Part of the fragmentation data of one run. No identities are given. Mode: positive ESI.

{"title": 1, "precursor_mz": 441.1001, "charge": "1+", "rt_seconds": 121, "peaks": {"441.0990": 204, "404.2157": 72, "336.0987": 142, "335.0940": 999, "308.8522": 66, "275.7943": 58, "261.3228": 70, "143.0377": 66, "140.0683": 69, "95.9065": 60, "70.0657": 105, "56.8900": 55, "50.0246": 54}}

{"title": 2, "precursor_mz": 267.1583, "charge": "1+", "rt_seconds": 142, "peaks": {"267.1570": 999, "249.1484": 426, "231.1382": 333, "209.1172": 470, "191.1066": 216, "173.0959": 328, "149.0959": 340, "123.0805": 417, "121.1013": 230, "121.0650": 274, "111.0807": 233, "109.0650": 601, "101.0600": 358, "99.0443": 254, "95.0860": 215, "95.0496": 289, "93.0702": 271, "91.8879": 258}}

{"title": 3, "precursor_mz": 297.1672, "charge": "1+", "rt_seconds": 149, "peaks": {"297.1669": 999, "281.1363": 57, "279.1204": 41, "181.0855": 38, "153.0906": 45, "150.9889": 31, "149.0962": 48, "147.0797": 33, "134.9754": 30, "123.0805": 51, "112.8891": 29, "99.0446": 72, "97.0653": 29, "95.0495": 74, "94.9267": 29, "85.0654": 29, "81.0705": 29, "70.0658": 33}}

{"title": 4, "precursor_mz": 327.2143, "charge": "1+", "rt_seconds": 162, "peaks": {"327.2139": 999, "309.1915": 50, "267.2169": 28, "229.0745": 29, "208.1699": 33, "206.1534": 34, "155.1065": 33, "149.0961": 45, "133.1010": 39, "127.1118": 39, "127.0757": 30, "123.0807": 58, "109.0651": 41, "107.0858": 35, "105.0702": 36, "85.0653": 63, "74.0971": 34, "70.0658": 66}}

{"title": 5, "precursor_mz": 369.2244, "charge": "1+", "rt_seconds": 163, "peaks": {"369.2242": 999, "351.2129": 87, "322.1402": 28, "235.1067": 23, "211.2693": 23, "141.9374": 22, "109.0578": 22, "70.0658": 26, "69.9025": 22}}

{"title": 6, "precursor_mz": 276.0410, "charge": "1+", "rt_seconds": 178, "peaks": {"276.0409": 999, "241.1431": 25, "217.0808": 70, "193.8746": 24, "155.0696": 25, "151.0750": 24, "133.1010": 28, "125.0961": 27, "123.0807": 30, "101.0598": 23, "95.0860": 33, "95.0493": 37, "81.0706": 21, "63.9809": 19, "62.9393": 20, "56.8998": 19}}

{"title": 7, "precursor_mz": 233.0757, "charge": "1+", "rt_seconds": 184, "peaks": {"233.0758": 999, "193.9298": 134, "170.1172": 116, "118.1164": 58, "113.0026": 63, "99.0442": 74, "97.0653": 85, "95.0858": 97, "93.0700": 67, "81.0703": 70}}

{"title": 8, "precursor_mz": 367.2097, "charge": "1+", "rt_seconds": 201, "peaks": {"367.2085": 999, "239.8818": 54, "183.1015": 64, "167.1064": 86, "148.1527": 57, "147.1167": 66, "135.0807": 64, "125.0962": 60, "111.9728": 47, "99.0445": 134, "95.0860": 95, "93.0702": 51, "90.9770": 59, "83.0497": 55, "80.8817": 52, "76.9664": 46, "63.9359": 40, "52.0354": 36}}

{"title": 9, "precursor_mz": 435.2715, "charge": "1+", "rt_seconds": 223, "peaks": {"435.2707": 999, "394.3298": 72, "376.2268": 80, "375.6858": 70, "285.8670": 78, "260.3202": 86, "184.2111": 65, "164.9306": 70, "149.0232": 96, "125.0962": 74, "116.0718": 75, "91.8881": 104, "52.0611": 54, "51.0363": 74}}

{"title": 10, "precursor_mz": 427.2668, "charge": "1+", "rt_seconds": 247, "peaks": {"427.2657": 999, "351.3582": 82, "133.1009": 78, "125.0963": 104, "95.1339": 62, "91.8874": 121, "90.9771": 79, "88.0849": 69, "86.0419": 70, "74.0970": 127, "58.9210": 66, "56.9209": 56}}

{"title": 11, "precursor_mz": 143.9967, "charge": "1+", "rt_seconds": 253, "peaks": {"122.0193": 143, "121.9663": 419, "120.0238": 68, "114.1153": 291, "103.9559": 134, "102.9707": 49, "100.1124": 999, "98.0968": 43, "88.0236": 75, "85.0289": 32, "84.9602": 363, "79.0184": 187, "72.0814": 218, "70.0132": 64, "62.9298": 76, "58.0659": 135, "56.9655": 30}}

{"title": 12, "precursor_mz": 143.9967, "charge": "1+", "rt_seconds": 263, "peaks": {"122.0193": 124, "121.9663": 549, "120.0235": 59, "114.1154": 248, "103.9559": 183, "102.9705": 54, "101.1160": 34, "100.1124": 999, "98.0967": 49, "88.0236": 49, "86.0970": 30, "84.9602": 384, "79.0184": 150, "72.0814": 190, "70.0132": 90, "62.9297": 81, "58.0659": 130}}

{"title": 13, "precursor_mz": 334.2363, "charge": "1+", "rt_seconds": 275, "peaks": {"334.2347": 999, "220.2813": 63, "208.1309": 120, "194.1148": 86, "173.1169": 99, "112.0221": 67, "111.9066": 63, "109.0655": 61, "90.9770": 86, "80.9484": 109}}

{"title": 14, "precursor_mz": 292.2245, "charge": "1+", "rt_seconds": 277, "peaks": {"292.2243": 999, "275.1996": 60, "261.9299": 44, "181.8637": 50, "175.1481": 66, "163.1484": 45, "139.9546": 42, "135.1167": 41, "119.0859": 43, "95.0862": 52, "91.8880": 56, "90.9771": 61, "87.9539": 34, "83.0108": 40, "80.9483": 46, "79.0547": 52, "61.0611": 35, "57.0706": 38}}

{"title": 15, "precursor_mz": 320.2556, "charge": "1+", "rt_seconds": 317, "peaks": {"320.2563": 999, "296.2885": 30, "275.8964": 28, "231.1482": 36, "202.8153": 26, "199.8824": 33, "164.8581": 30, "132.8683": 26, "124.1541": 31, "119.9279": 25, "107.0858": 40, "90.9773": 27, "84.8949": 27, "63.0759": 29, "57.9060": 26}}

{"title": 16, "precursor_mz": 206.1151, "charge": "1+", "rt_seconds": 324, "peaks": {"206.1150": 45, "179.0854": 74, "143.9967": 295, "125.9863": 320, "120.9810": 32, "115.9643": 46, "102.9705": 102, "84.9602": 999, "73.0655": 34}}

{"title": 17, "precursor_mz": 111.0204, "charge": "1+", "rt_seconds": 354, "peaks": {"98.0076": 190, "97.0099": 401, "96.0097": 84, "90.9482": 35, "89.0024": 437, "88.0047": 898, "87.0045": 999, "77.9993": 155, "72.9377": 48}}

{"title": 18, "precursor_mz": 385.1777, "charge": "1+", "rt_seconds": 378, "peaks": {"385.1776": 999, "317.2055": 245, "286.9773": 74, "283.7907": 82, "185.9911": 84, "91.8896": 136, "91.8868": 157, "90.9770": 363, "63.9649": 66}}

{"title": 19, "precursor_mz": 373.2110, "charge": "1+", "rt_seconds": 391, "peaks": {"373.2107": 999, "324.7658": 67, "314.9302": 61, "305.7619": 70, "295.7275": 65, "90.9771": 502, "51.0783": 45}}

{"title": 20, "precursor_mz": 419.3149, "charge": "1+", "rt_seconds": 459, "peaks": {"379.0008": 70, "352.9695": 74, "337.3440": 69, "324.3368": 60, "288.0503": 67, "203.9921": 62, "180.1763": 64, "149.0232": 709, "136.9496": 61, "123.9852": 61, "85.1017": 484, "82.9845": 69, "73.0750": 51, "71.0862": 999, "57.0706": 345}}

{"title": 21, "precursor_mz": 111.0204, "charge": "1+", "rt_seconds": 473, "peaks": {"98.0077": 65, "97.0098": 452, "95.0607": 88, "89.0024": 322, "88.0047": 999, "85.0766": 45, "84.0813": 36, "83.0606": 33, "72.0361": 33, "71.0610": 138, "70.0658": 338, "69.0453": 150, "68.0501": 117, "54.0346": 46}}

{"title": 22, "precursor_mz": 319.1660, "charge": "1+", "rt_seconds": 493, "peaks": {"319.1661": 999, "278.1394": 11, "252.8761": 32, "250.9155": 6, "237.1134": 6, "217.1868": 6, "213.1130": 19, "184.8887": 187, "107.0607": 8, "91.8880": 12, "90.9772": 29}}

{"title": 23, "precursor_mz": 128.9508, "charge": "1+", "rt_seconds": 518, "peaks": {"113.9638": 694, "111.9685": 48, "96.0097": 73, "87.0045": 999, "86.0068": 61, "84.0449": 31, "77.9993": 192}}

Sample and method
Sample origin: Homo sapiens
Mass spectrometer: Q Exactive
Study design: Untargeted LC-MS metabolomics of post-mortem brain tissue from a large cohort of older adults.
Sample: material: brain tissue
Project: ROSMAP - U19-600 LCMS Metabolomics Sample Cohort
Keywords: brain
Accession: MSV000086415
